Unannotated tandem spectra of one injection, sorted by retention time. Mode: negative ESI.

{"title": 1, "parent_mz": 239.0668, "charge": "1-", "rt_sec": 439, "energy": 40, "peaks": {"239.0679": 100, "102.9557": 47, "207.0404": 15, "223.0282": 14, "218.9897": 5, "190.9942": 5, "112.9858": 4, "199.0015": 2, "179.0721": 2}}

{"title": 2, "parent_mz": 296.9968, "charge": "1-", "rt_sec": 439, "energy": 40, "peaks": {"256.9826": 100, "215.1632": 81, "215.1369": 78, "276.9947": 76, "228.9885": 65, "160.9750": 64, "149.0104": 43, "92.9272": 31, "248.9996": 30, "132.9810": 27, "190.9939": 21, "264.9862": 19, "228.9689": 19, "116.9866": 18, "180.9912": 15, "261.8545": 15, "183.2359": 13, "133.9844": 12}}

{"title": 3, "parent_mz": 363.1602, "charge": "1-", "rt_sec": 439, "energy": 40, "peaks": {"158.9777": 100, "130.9824": 53, "363.1606": 52, "226.9660": 42, "334.1207": 26, "114.9875": 21, "302.9915": 16, "322.9962": 15, "300.9912": 15, "342.9945": 8, "102.9883": 5, "228.9918": 5, "333.1176": 4, "86.9931": 4, "70.9979": 4}}

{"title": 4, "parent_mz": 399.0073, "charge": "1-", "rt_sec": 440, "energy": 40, "peaks": {"399.0059": 100, "378.9991": 46, "358.9986": 43, "330.9894": 37, "300.9908": 25, "96.9600": 24, "338.9913": 22, "318.9893": 20, "262.9962": 18, "186.9403": 16, "142.9726": 15, "290.9883": 14}}

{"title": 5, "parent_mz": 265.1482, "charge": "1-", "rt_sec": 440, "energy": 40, "peaks": {"265.1479": 100, "96.9589": 83, "216.9888": 12, "244.9875": 10, "78.9579": 8, "216.2661": 7, "178.9918": 7, "216.2392": 5, "112.9861": 4, "245.0097": 4}}

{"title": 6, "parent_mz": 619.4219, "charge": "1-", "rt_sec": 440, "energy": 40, "peaks": {"301.0015": 100, "123.1151": 13, "205.7708": 12, "520.2120": 12}}

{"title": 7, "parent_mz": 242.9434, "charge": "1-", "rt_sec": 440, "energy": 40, "peaks": {"174.9553": 100, "146.9602": 70, "118.9651": 14}}

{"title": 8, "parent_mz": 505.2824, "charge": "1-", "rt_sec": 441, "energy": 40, "peaks": {"505.2844": 100, "164.9263": 32, "174.9576": 21, "232.9172": 14, "79.9568": 9, "96.9601": 9, "376.9880": 9, "300.9763": 8, "445.0037": 8, "464.9968": 8, "301.0092": 7, "242.9463": 7, "424.9902": 7, "300.9055": 7, "146.9612": 6, "144.8655": 6, "483.5923": 5, "231.0575": 5, "56.9712": 5}}

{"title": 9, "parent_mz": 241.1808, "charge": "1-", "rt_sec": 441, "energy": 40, "peaks": {"241.1808": 100, "110.9747": 65, "104.9527": 45, "154.9916": 29, "220.9863": 22, "83.0490": 18, "223.1731": 13, "197.1926": 12, "192.9907": 12, "221.0060": 11, "200.9993": 11, "184.0033": 6, "112.9857": 5, "225.0285": 4, "137.0029": 4, "152.9970": 4, "157.0099": 4, "180.9924": 4, "159.1496": 4}}

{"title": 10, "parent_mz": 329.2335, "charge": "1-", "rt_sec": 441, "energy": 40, "peaks": {"329.2377": 100, "215.0153": 86, "288.9941": 37, "240.9925": 25, "215.0418": 24, "268.9865": 23, "308.9968": 23, "301.0099": 22, "59.0129": 13, "146.9232": 12, "200.9973": 11, "192.9299": 10, "311.2184": 10, "268.0393": 9, "302.9940": 9, "90.9326": 9, "106.1037": 9, "115.9211": 8}}

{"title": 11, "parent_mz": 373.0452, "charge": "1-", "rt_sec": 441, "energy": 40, "peaks": {"174.9556": 100, "304.9135": 88, "146.9600": 78, "91.0210": 71, "215.7684": 69, "352.9914": 45, "215.7948": 35, "357.0191": 34, "300.9886": 29, "236.9502": 24, "312.9930": 21, "74.9898": 20, "266.9886": 20, "228.9920": 18, "332.9995": 17, "264.9938": 14, "248.9989": 12, "292.9858": 12, "255.0678": 10}}

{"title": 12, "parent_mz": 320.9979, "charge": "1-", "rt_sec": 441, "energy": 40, "peaks": {"320.9981": 100, "174.9577": 63, "254.9897": 50, "215.7820": 49, "252.9915": 37, "146.9619": 36, "240.9922": 34, "280.9857": 27, "204.9910": 26, "215.7459": 25, "92.9955": 20, "236.9981": 18}}

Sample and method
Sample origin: Triticum aestivum
Instrument: Thermo Q Exactive HF-X Orbitrap
Study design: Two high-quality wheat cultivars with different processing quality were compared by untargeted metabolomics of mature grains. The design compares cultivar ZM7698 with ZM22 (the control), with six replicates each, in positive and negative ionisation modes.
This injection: material: grain; strain: Zhoumai 22; method: negative polarity, C18; extract: 80% methanol; cultivar: ZM22
Dataset: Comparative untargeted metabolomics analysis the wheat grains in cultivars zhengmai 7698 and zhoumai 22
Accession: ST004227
